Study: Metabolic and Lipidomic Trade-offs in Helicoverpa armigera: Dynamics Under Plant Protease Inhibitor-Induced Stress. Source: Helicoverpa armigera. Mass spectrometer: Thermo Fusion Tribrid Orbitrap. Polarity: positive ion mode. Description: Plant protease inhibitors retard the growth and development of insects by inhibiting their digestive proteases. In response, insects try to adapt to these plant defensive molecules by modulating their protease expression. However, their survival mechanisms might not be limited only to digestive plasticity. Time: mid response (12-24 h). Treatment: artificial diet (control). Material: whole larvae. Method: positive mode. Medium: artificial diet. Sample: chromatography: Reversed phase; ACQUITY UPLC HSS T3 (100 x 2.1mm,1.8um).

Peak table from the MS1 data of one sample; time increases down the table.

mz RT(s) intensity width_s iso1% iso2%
1174.8108 645 3.7e5 9 - -
631.4905 645 3.4e5 9 - -
599.5439 645 3.1e5 18 - -
1195.3319 647 1.1e6 19 - -
683.5104 647 1.1e6 11 - -
603.5346 647 9.8e5 19 44 -
673.5286 647 4.5e5 16 - -
878.5740 647 4.0e5 14 - -
748.5281 647 3.5e5 11 - -
700.5719 648 1.1e6 14 39 -
612.5928 648 1.0e6 12 33 -
727.5757 648 8.1e5 38 - -
691.5765 648 7.1e5 9 - -
532.4700 648 6.6e5 7 - -
635.5246 648 6.0e5 16 - -
764.5448 648 5.0e5 14 - -
691.5392 648 5.0e5 12 44 -
801.5473 648 4.8e5 12 - -
338.3416 648 4.5e5 21 - -
562.5184 648 4.2e5 14 - -
698.5130 648 3.5e5 11 - -
369.3515 648 3.4e5 11 - -
724.5430 648 3.1e5 14 - -
795.0677 648 3.0e5 12 - -
599.4646 650 9.5e5 11 45 -
573.4487 650 4.4e5 11 - -
277.2161 650 3.6e5 16 - -
603.4961 652 7.3e5 11 - -
721.5863 652 6.0e5 11 - -
559.4723 652 5.4e5 11 - -
550.4912 652 4.4e5 7 - -
540.5010 652 3.5e5 11 - -
504.4778 652 2.8e5 12 - -
962.7643 652 2.6e5 11 - -
567.4985 654 1.1e6 12 - -
598.5416 654 7.9e5 21 - -
760.4870 654 6.1e5 7 - -
693.5774 654 6.1e5 11 - -
545.4930 654 4.2e5 9 - -
728.5776 654 3.9e5 18 - -
584.5253 655 5.9e5 12 47 -
580.4931 655 5.0e5 14 44 -
604.3699 655 4.9e5 11 - -
615.4960 655 3.4e5 7 - -
804.6120 657 6.8e5 14 56 -
549.4876 659 5.9e5 19 - -
750.5434 659 4.5e5 9 - -
663.5454 661 6.7e5 10 - -
754.5352 661 6.2e5 9 - -
311.2580 661 3.2e5 23 - -
834.6002 661 2.7e5 9 - -
202.0777 664 7.8e5 26 - -
766.5395 664 7.0e5 19 - -
796.5254 664 4.0e5 10 - -
704.5227 666 7.2e5 12 61 -
770.0629 666 6.5e5 20 - -
781.0555 666 5.9e5 19 - -
758.6340 667 8.6e5 12 - -
1162.8545 667 6.0e5 8 - -
740.5463 669 9.8e5 12 - -
576.4981 669 4.7e5 15 - -
536.5038 669 4.5e5 17 - -
524.5034 669 3.1e5 8 - -
556.5302 669 2.7e5 17 - -
784.5070 671 9.4e5 19 - -
789.5995 671 7.3e5 19 - -
424.4513 671 6.6e5 14 - -
882.6084 672 7.8e5 24 - -
676.5471 672 6.7e5 22 - -
293.2109 672 2.7e5 14 - -
1187.3634 674 9.2e5 19 66 -
758.6444 674 5.6e5 17 - -
705.5550 676 9.9e5 20 - -
1161.3505 676 9.1e5 15 127 -
554.5507 676 3.4e5 17 - -
784.6532 678 8.8e5 27 - -
784.4954 678 7.3e5 14 - -
1172.3406 678 6.1e5 17 91 -
791.1444 679 9.2e5 24 - -
778.1090 679 8.8e5 24 - -
744.5957 679 8.8e5 26 - -
848.5401 679 5.3e5 10 - -
700.5281 681 9.6e5 20 - -
1198.3560 681 7.4e5 20 134 -
828.6235 681 5.4e5 27 - -
598.5409 681 5.4e5 14 - -
1176.3658 681 4.9e5 9 - -
565.4827 681 2.6e5 29 - -
874.5563 683 9.1e5 20 67 -
594.5091 683 7.7e5 14 41 -
692.5222 683 3.7e5 14 - -
738.5892 685 6.1e5 12 - -
739.5736 686 5.4e5 14 - -
832.5826 686 5.2e5 17 - -
556.5302 686 5.1e5 15 - -
584.5262 686 4.8e5 12 61 -
468.4777 686 4.3e5 15 - -
702.5439 686 4.1e5 10 - -
792.6310 686 2.3e5 7 - -
790.5597 688 1.0e6 15 39 -
